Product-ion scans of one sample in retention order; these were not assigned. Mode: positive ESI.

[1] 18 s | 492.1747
102.055 39
104.053 225
105.055 16
106.047 12
130.052 13
130.086 29
133.032 370
134.036 22
135.026 17
147.112 52
148.059 21
150.058 999
151.061 75
152.056 39

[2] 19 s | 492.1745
102.055 34
104.053 206
105.056 12
133.032 346
134.034 24
135.028 13
147.113 17
150.058 999
151.061 70
152.055 46

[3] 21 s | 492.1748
102.055 31
104.053 230
105.056 13
133.032 380
134.034 27
135.028 16
150.058 999
151.061 71
152.055 41

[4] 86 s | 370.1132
97.029 36
109.029 48
130.053 52
147.077 50
162.054 999
163.059 144
190.048 128
204.064 42
208.061 46

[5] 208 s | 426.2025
70.067 92
86.097 51
104.106 162
120.081 430
125.002 45
136.075 36
182.078 83
184.073 999
185.079 44
217.133 401
218.138 109
245.131 122
329.149 159
330.149 37

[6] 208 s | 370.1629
86.099 57
109.100 270
155.009 61
155.108 63
173.117 94
198.149 142
211.140 52
229.143 999
230.145 132
231.150 67

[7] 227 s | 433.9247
72.082 16
119.049 72
129.138 18
146.165 18
147.044 999
148.048 12
203.118 52
204.102 667
218.118 37
221.128 71
274.191 48
275.176 223
292.202 493
421.213 26

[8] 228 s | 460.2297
86.098 165
104.106 156
147.043 234
177.053 150
183.148 200
184.074 999
222.086 180
256.097 167
312.125 184
326.134 189
426.228 335
441.137 150
457.216 202
457.719 198

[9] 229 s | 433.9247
119.049 66
129.138 19
146.165 17
147.044 999
148.047 15
203.118 48
204.102 661
218.118 38
221.129 67
271.060 29
274.191 49
275.176 205
292.202 398
421.211 18

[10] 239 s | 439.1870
145.028 115
147.044 999
177.055 323
201.057 235
202.061 91
204.101 441
256.060 190
275.173 171
292.202 513
293.205 100
296.111 95
323.090 463
324.091 97
422.162 134

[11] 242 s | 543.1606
146.060 999
147.044 75
147.063 149
162.055 144
163.058 33
174.055 263
175.057 59
177.054 30
190.049 72
192.065 165
204.107 46
208.061 83
255.063 31
300.088 41

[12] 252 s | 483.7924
110.071 293
156.075 165
183.147 71
195.114 114
213.124 92
285.077 999
294.182 107
321.191 108
352.194 77
363.242 71
369.716 74
391.233 159
431.239 149
449.250 138

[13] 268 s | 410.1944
117.034 45
119.050 29
145.028 350
146.033 26
147.044 466
148.048 35
149.060 48
177.055 999
178.058 95
218.118 37
235.144 108
265.155 80
266.158 18
269.174 26

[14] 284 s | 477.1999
184.074 77
271.062 117
272.064 43
477.199 999

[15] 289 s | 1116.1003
190.049 73
216.099 72
217.134 61
242.152 114
260.162 63
347.194 133
370.209 69
423.359 58
457.238 101
460.224 116
591.312 999
592.314 276
593.318 115
704.402 91

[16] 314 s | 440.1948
117.035 78
145.029 458
146.031 25
149.058 33
177.055 999
178.057 92
250.060 25
293.079 95
307.096 60
308.072 85
325.106 178
326.112 44
351.090 156
352.096 35

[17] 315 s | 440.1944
117.034 87
145.028 496
146.033 51
149.059 120
150.062 29
163.040 29
177.055 999
178.058 105
308.069 236
309.070 44
325.106 62
351.086 109
422.161 67
423.160 30

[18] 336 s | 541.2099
177.054 34
184.075 35
255.065 999
256.069 172
271.060 376
272.062 51

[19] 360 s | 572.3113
86.095 22
104.107 268
105.110 38
125.000 47
184.073 999
185.078 50
258.113 65
518.327 42
519.324 17
536.337 19
554.308 19
556.294 16
572.310 330

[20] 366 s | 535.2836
104.107 223
109.095 43
175.145 38
184.074 999
185.073 57
191.184 42
203.180 38
217.177 39
405.345 39
423.367 78
518.324 60

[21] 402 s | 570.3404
104.107 156
184.074 999
185.075 74
239.093 55
256.099 85
299.113 163
312.123 82
313.122 69
313.272 232
326.140 55
337.278 48

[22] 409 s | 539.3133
86.097 33
104.107 336
146.981 155
184.074 23
337.207 29
337.275 130
338.276 24
473.199 44
483.249 999
484.252 154
502.330 59
503.329 18
509.778 24
539.314 52

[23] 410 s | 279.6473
104.107 420
112.990 211
125.000 317
131.000 268
133.066 186
136.930 202
139.032 176
149.011 184
154.942 191
172.952 160
180.957 230
184.073 999
198.968 363
216.978 266

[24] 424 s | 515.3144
86.098 51
104.106 286
146.981 188
184.073 215
313.274 180
335.192 66
353.202 51
459.249 999
460.252 139
513.318 175

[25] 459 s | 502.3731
89.060 498
121.064 860
133.085 579
147.082 183
149.094 183
163.112 156
165.089 637
177.111 248
209.119 185
247.205 999
248.215 153
291.233 853
359.202 470
485.350 173

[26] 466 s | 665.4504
86.097 18
124.998 24
184.073 999
185.078 38
186.078 15
539.997 16
622.028 205
623.015 12
665.448 135

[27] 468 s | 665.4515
184.073 775
529.392 56
540.008 75
622.029 999
623.032 211
624.057 54
663.469 100
665.450 95

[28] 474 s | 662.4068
184.073 520
521.385 269
522.385 104
621.976 55
622.033 409
662.399 999

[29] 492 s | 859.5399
95.088 50
184.072 105
263.238 86
264.241 40
283.018 167
337.274 84
574.509 39
599.503 999
600.507 539
601.508 118
673.496 42
856.506 52
856.566 37
857.570 36

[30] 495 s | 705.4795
86.096 22
104.107 23
184.074 999
185.076 34
519.363 30
643.363 22
702.440 30
705.477 162

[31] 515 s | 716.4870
184.073 999
185.079 52
306.277 33
307.278 25
573.479 29
577.517 90
578.520 46
599.502 102
621.483 29
716.485 123

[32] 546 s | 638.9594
282.281 381
389.260 999

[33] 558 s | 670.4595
117.091 52
175.135 47
389.251 54
447.297 44
573.486 84
575.502 59
621.407 48
622.026 71
623.031 46
668.650 42
670.456 999

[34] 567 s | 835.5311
95.084 25
109.102 28
184.073 629
185.074 33
239.237 48
240.241 21
263.235 53
313.273 58
573.487 92
574.497 25
575.504 999
576.508 374
577.515 172
578.520 37

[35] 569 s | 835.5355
95.086 31
109.101 19
123.117 23
184.074 383
239.238 59
263.235 46
313.272 38
573.488 93
574.489 26
575.503 999
576.440 24
576.508 387
577.515 126
578.519 32

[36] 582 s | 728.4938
157.104 77
175.128 33
184.074 113
186.122 61
313.195 37
389.245 51
447.288 56
448.303 31
563.378 47
589.480 43
621.415 37
679.458 39
680.466 30
728.496 999

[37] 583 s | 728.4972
157.103 45
184.076 211
337.272 47
389.251 46
447.291 45
505.336 81
563.380 44
589.462 36
621.416 57
728.495 999

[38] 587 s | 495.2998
494.505 37
494.566 524
495.300 999
495.573 209

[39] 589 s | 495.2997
494.565 999
495.302 167
495.379 34
495.570 341

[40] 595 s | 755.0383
86.101 10
117.089 18
157.106 16
175.133 12
184.074 999
185.075 47
389.250 13
447.291 12
505.333 11
563.379 16
621.419 13
659.604 23
660.598 14
679.446 12

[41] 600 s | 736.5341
117.094 15
164.007 14
184.073 223
263.242 16
306.280 57
482.310 14
575.513 12
597.497 30
599.507 30
601.528 27
733.515 16
733.567 32
734.563 18
736.534 999

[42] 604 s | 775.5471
117.090 144
175.132 105
184.073 999
185.078 77
389.250 73
447.294 128
505.331 81
563.378 73
600.513 62
601.511 44
621.416 59
679.463 60
737.499 47
772.555 53

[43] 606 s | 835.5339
95.084 23
123.117 23
184.073 423
185.078 24
239.238 62
263.238 45
313.275 24
337.274 29
575.503 999
576.506 454
577.511 145
578.513 25
832.588 25
833.574 23

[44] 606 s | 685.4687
195.101 58
262.258 30
280.263 88
300.291 22
405.224 129
406.235 27
491.376 61
492.375 25
513.354 169
514.353 42
515.362 25
664.624 28
685.465 999

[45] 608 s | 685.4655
95.085 30
195.101 64
262.253 46
263.236 38
280.260 44
383.239 34
405.226 71
491.375 84
492.376 37
513.356 201
514.360 45
646.622 35
664.620 42
685.464 999

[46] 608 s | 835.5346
95.086 27
137.131 22
149.132 20
184.073 308
185.075 36
239.237 61
263.236 55
313.277 53
337.276 21
575.504 999
576.508 466
577.512 87
832.580 21
833.589 23

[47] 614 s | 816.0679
117.092 55
157.101 49
175.133 55
184.072 246
186.125 52
389.249 43
447.291 76
505.332 63
563.378 98
621.418 81
673.613 231
674.621 78
679.458 56
816.062 999

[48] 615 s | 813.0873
99.080 171
117.092 231
157.104 187
157.121 206
184.073 999
185.077 192
389.254 276
447.296 187
505.335 266
563.381 285
673.617 790
674.619 390
679.465 311
737.500 181

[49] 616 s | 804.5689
115.076 65
117.091 92
146.981 47
157.102 48
175.133 87
184.073 999
233.174 64
389.248 70
447.293 81
505.335 103
563.384 77
621.417 70
679.464 48
737.502 50

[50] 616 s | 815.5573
184.072 143
233.176 38
389.249 41
447.297 58
505.336 51
563.377 60
621.409 45
673.612 92
674.622 72
679.451 34
680.458 34
737.504 41
795.547 35
815.560 999

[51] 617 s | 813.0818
117.089 379
157.121 208
175.132 333
184.072 999
389.249 212
447.294 404
505.332 412
563.370 336
621.417 382
673.613 945
674.617 389
679.454 235
737.496 350
795.545 163

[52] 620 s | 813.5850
99.081 144
117.091 335
175.133 163
184.073 999
447.291 209
505.334 224
563.376 228
599.498 144
619.406 137
621.422 244
673.559 145
673.611 679
674.612 217
679.461 208

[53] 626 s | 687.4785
155.103 30
190.900 28
195.094 28
405.222 79
406.227 45
493.384 69
515.372 175
516.372 81
547.476 48
685.445 31
687.482 999

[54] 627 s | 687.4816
155.108 57
179.142 52
195.103 52
515.371 252
516.373 50
547.481 88
687.485 999

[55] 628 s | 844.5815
117.091 73
175.133 64
184.075 62
389.251 66
447.294 53
505.329 46
563.373 34
621.424 81
622.417 32
659.599 44
679.451 50
737.502 64
738.507 34
844.580 999

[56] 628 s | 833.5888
117.091 276
175.132 247
184.074 249
233.174 139
331.209 116
389.249 216
447.291 215
505.334 182
563.375 172
575.504 999
576.509 320
621.417 173
679.464 144
737.498 104

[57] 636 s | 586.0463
393.969 90
409.260 59
455.991 106
475.995 83
496.005 57
558.016 999
559.025 165
583.485 90
586.047 417

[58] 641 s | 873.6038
99.080 36
117.090 53
157.103 37
175.132 42
186.124 77
389.250 39
447.293 82
505.331 64
563.379 75
575.501 44
621.418 77
679.461 66
795.542 49
873.601 999

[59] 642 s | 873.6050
117.092 72
175.132 53
233.176 35
331.210 35
389.253 47
447.292 46
505.331 63
563.377 64
575.499 38
621.419 86
679.464 53
737.508 50
795.549 42
873.602 999

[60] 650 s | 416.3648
123.080 20
137.059 20
149.096 16
150.067 144
151.075 999
152.080 118
153.053 31
163.076 16
164.082 19
177.091 57
191.107 229
192.108 25
205.122 31
416.366 343

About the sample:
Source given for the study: food metagenome
Mass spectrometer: maXis
Extract: ethanol-water
Method: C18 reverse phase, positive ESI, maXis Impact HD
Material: food
Project: GFOP - Food - Plate1-26;28
Tags: Food, Global FoodOmics, GFOP, Beverage
